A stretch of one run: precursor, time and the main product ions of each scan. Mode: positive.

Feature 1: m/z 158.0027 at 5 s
55.935 ... 9; 78.997 ... 10; 97.008 ... 44; 106.992 ... 45; 125.002 ... 100; 128.951 ... 11; 135.945 ... 5; 146.961 ... 6

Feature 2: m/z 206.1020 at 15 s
74.060 ... 52; 84.081 ... 33; 86.060 ... 75; 97.028 ... 30; 126.055 ... 17; 128.071 ... 21; 130.086 ... 18; 158.081 ... 47; 188.092 ... 99; 206.104 ... 100

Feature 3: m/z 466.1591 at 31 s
133.017 ... 20; 151.028 ... 7; 177.043 ... 39; 195.054 ... 6; 203.059 ... 8; 221.070 ... 21; 247.049 ... 100; 265.059 ... 35; 336.096 ... 16

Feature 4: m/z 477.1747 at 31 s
146.012 ... 7; 164.023 ... 6; 218.070 ... 16; 228.054 ... 5; 258.064 ... 35; 269.033 ... 8; 276.075 ... 100; 347.113 ... 5; 459.165 ... 7; 477.176 ... 21

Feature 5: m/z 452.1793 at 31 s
163.028 ... 27; 189.043 ... 15; 207.054 ... 39; 233.070 ... 100; 251.080 ... 51; 258.064 ... 13; 276.075 ... 40; 322.117 ... 25; 404.159 ... 22; 452.180 ... 39

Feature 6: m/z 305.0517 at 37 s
86.096 ... 16; 133.017 ... 38; 151.028 ... 17; 177.043 ... 100; 188.054 ... 24; 195.054 ... 20; 233.033 ... 23; 235.085 ... 30; 246.087 ... 16; 305.055 ... 49

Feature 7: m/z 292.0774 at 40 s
56.965 ... 29; 133.017 ... 74; 151.028 ... 39; 177.043 ... 100; 195.054 ... 16; 203.059 ... 22; 207.054 ... 18; 221.070 ... 58; 247.085 ... 26; 292.079 ... 23

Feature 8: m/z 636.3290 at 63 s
245.274 ... 8; 261.131 ... 12; 282.876 ... 7; 305.156 ... 100; 347.167 ... 16; 400.194 ... 45; 401.191 ... 8; 417.473 ... 8; 491.963 ... 8; 636.326 ... 15

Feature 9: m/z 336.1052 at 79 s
133.017 ... 20; 163.028 ... 33; 177.043 ... 34; 189.043 ... 18; 207.054 ... 40; 221.070 ... 24; 233.069 ... 100; 251.080 ... 55; 277.093 ... 22; 336.107 ... 43

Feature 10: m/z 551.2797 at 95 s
305.156 ... 22; 377.712 ... 4; 390.209 ... 100; 400.195 ... 5; 461.244 ... 9; 551.277 ... 44

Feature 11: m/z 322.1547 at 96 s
303.140 ... 100; 304.144 ... 30; 322.153 ... 15

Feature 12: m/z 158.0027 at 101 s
55.935 ... 16; 78.997 ... 8; 84.960 ... 7; 97.007 ... 44; 106.992 ... 43; 125.002 ... 100; 128.951 ... 17; 135.945 ... 8; 146.961 ... 12; 153.956 ... 7

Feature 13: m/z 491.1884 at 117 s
216.091 ... 7; 283.131 ... 7; 301.143 ... 48; 319.154 ... 100; 331.154 ... 9; 343.154 ... 27; 355.154 ... 25; 361.165 ... 11; 373.164 ... 20; 445.185 ... 20

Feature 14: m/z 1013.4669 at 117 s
319.153 ... 33; 333.147 ... 15; 343.154 ... 53; 379.154 ... 100; 397.165 ... 22; 409.164 ... 70; 427.173 ... 18; 529.208 ... 12; 547.216 ... 42; 607.239 ... 81

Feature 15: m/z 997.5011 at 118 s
203.052 ... 6; 245.063 ... 11; 305.083 ... 98; 309.178 ... 5; 329.084 ... 5; 347.094 ... 5; 393.196 ... 5; 432.185 ... 7; 591.273 ... 100; 592.277 ... 8

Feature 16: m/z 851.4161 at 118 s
301.143 ... 45; 319.153 ... 100; 331.153 ... 8; 343.154 ... 30; 355.154 ... 35; 361.166 ... 9; 373.165 ... 20; 379.154 ... 9; 445.186 ... 34; 527.311 ... 14

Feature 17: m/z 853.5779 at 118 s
301.143 ... 43; 302.147 ... 20; 319.153 ... 100; 320.157 ... 64; 321.155 ... 18; 343.153 ... 30; 355.154 ... 25; 356.156 ... 23; 445.186 ... 21; 446.191 ... 30

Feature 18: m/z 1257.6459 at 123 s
301.142 ... 49; 319.154 ... 100; 331.153 ... 13; 343.154 ... 37; 355.154 ... 43; 361.165 ... 11; 373.165 ... 27; 379.154 ... 13; 445.185 ... 33; 527.311 ... 17

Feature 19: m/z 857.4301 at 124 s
176.066 ... 13; 289.149 ... 100; 290.152 ... 6; 301.149 ... 8; 323.195 ... 6; 331.160 ... 6; 343.160 ... 21; 361.171 ... 22; 429.220 ... 7; 451.202 ... 58

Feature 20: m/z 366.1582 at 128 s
163.028 ... 28; 189.043 ... 21; 193.065 ... 44; 207.054 ... 35; 233.070 ... 56; 251.080 ... 26; 277.095 ... 37; 307.162 ... 23; 321.121 ... 30; 366.159 ... 100

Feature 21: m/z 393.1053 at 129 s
133.017 ... 9; 163.028 ... 24; 177.043 ... 18; 203.059 ... 6; 221.069 ... 14; 233.069 ... 15; 247.085 ... 10; 251.080 ... 8; 335.101 ... 38; 393.107 ... 100

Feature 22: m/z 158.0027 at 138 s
78.997 ... 8; 97.007 ... 45; 106.992 ... 44; 125.002 ... 100

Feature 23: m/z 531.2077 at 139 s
89.060 ... 5; 437.235 ... 100; 438.239 ... 8; 467.246 ... 13; 531.208 ... 11

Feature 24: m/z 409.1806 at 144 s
163.028 ... 5; 189.043 ... 5; 193.065 ... 5; 207.056 ... 6; 233.070 ... 15; 251.080 ... 7; 277.095 ... 9; 350.186 ... 6; 365.148 ... 5; 409.181 ... 100

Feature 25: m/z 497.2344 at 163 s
123.023 ... 2; 149.039 ... 2; 193.065 ... 8; 207.044 ... 2; 233.067 ... 2; 277.093 ... 2; 321.113 ... 2; 438.239 ... 11; 439.241 ... 4; 497.237 ... 100

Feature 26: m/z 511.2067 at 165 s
163.028 ... 7; 189.043 ... 5; 207.044 ... 9; 233.071 ... 14; 251.080 ... 7; 277.094 ... 7; 394.212 ... 8; 452.218 ... 28; 453.220 ... 10; 511.213 ... 100

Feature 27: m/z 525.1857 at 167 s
133.017 ... 7; 163.028 ... 6; 177.043 ... 13; 207.054 ... 9; 221.070 ... 9; 233.070 ... 13; 251.080 ... 5; 277.095 ... 7; 467.180 ... 13; 525.188 ... 100

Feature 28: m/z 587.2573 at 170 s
163.028 ... 20; 189.043 ... 19; 207.054 ... 36; 233.069 ... 63; 251.080 ... 28; 277.095 ... 50; 303.110 ... 10; 321.121 ... 17; 541.252 ... 100; 542.255 ... 11

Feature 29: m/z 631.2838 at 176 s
163.028 ... 33; 189.043 ... 27; 207.054 ... 53; 233.069 ... 80; 251.080 ... 40; 277.095 ... 62; 303.110 ... 11; 321.121 ... 23; 365.148 ... 11; 585.279 ... 100

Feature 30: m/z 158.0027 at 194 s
78.997 ... 7; 97.007 ... 44; 106.992 ... 41; 125.002 ... 100

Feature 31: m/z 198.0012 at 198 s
56.965 ... 7; 81.070 ... 5; 106.992 ... 8; 125.002 ... 17; 156.974 ... 9; 157.070 ... 6; 158.003 ... 7; 173.012 ... 6; 174.985 ... 100; 198.001 ... 37

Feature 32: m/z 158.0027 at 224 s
78.997 ... 8; 97.008 ... 45; 106.992 ... 43; 125.002 ... 100

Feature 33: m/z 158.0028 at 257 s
78.997 ... 8; 97.008 ... 44; 106.992 ... 41; 112.112 ... 6; 125.002 ... 100

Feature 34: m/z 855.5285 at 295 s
89.060 ... 5; 355.262 ... 5; 411.219 ... 9; 429.232 ... 10; 447.245 ... 100; 448.249 ... 11; 465.252 ... 72; 466.255 ... 6

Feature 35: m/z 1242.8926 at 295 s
337.251 ... 6; 355.263 ... 100; 356.266 ... 5; 373.273 ... 67; 391.285 ... 4; 426.321 ... 31

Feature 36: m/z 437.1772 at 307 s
89.061 ... 6; 373.135 ... 25; 391.146 ... 100; 392.150 ... 8; 396.150 ... 5; 409.157 ... 12; 414.163 ... 18; 432.175 ... 6

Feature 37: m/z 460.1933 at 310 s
373.135 ... 20; 391.146 ... 100; 392.149 ... 8; 396.151 ... 5; 409.156 ... 9; 414.162 ... 14

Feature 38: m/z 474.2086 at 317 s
351.127 ... 5; 369.140 ... 5; 387.151 ... 40; 405.162 ... 100; 406.165 ... 7; 410.167 ... 5; 423.172 ... 11; 428.177 ... 14

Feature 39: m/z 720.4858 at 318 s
159.117 ... 6; 199.148 ... 5; 319.241 ... 8; 337.252 ... 35; 355.263 ... 100; 356.267 ... 8; 373.273 ... 91; 374.277 ... 8; 391.284 ... 54; 405.162 ... 9

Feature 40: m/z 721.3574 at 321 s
89.060 ... 5; 232.979 ... 5; 250.989 ... 9; 387.151 ... 22; 405.161 ... 100; 406.165 ... 6; 423.171 ... 12; 583.350 ... 7; 601.359 ... 14

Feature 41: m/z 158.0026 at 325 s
78.997 ... 8; 86.096 ... 5; 97.008 ... 44; 106.992 ... 41; 112.112 ... 10; 125.002 ... 100

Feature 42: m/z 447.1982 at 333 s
365.144 ... 9; 383.156 ... 14; 392.161 ... 12; 401.167 ... 91; 401.669 ... 7; 402.170 ... 6; 405.201 ... 14; 419.177 ... 100; 420.180 ... 8; 437.188 ... 11

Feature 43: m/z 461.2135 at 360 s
379.159 ... 11; 397.171 ... 23; 397.674 ... 4; 406.177 ... 17; 406.678 ... 7; 415.182 ... 100; 416.186 ... 9; 433.193 ... 56; 434.197 ... 5; 451.204 ... 5

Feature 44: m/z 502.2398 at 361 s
379.159 ... 6; 397.171 ... 14; 415.182 ... 100; 416.186 ... 9; 433.193 ... 49; 434.196 ... 5; 438.198 ... 5

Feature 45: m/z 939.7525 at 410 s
89.058 ... 4; 321.210 ... 35; 339.221 ... 100; 340.224 ... 7; 357.231 ... 81; 358.235 ... 5; 375.241 ... 6; 639.487 ... 30; 640.490 ... 4

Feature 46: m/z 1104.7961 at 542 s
89.060 ... 6; 199.169 ... 11; 227.201 ... 100; 228.204 ... 4; 255.231 ... 10

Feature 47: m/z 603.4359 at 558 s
59.050 ... 5; 77.969 ... 7; 98.984 ... 100; 116.992 ... 6; 131.023 ... 6; 208.210 ... 6; 267.133 ... 40; 324.203 ... 37; 603.436 ... 41

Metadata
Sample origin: Homo sapiens
Instrument: Q Exactive
Study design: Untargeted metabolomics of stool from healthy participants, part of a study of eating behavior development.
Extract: ethanol-water (9:1)
Clinical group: healthy
Material: stool
Method: C18 RP-UHPLC, Q Exactive, positive mode
Project: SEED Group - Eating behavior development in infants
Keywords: Metabolomics
Repository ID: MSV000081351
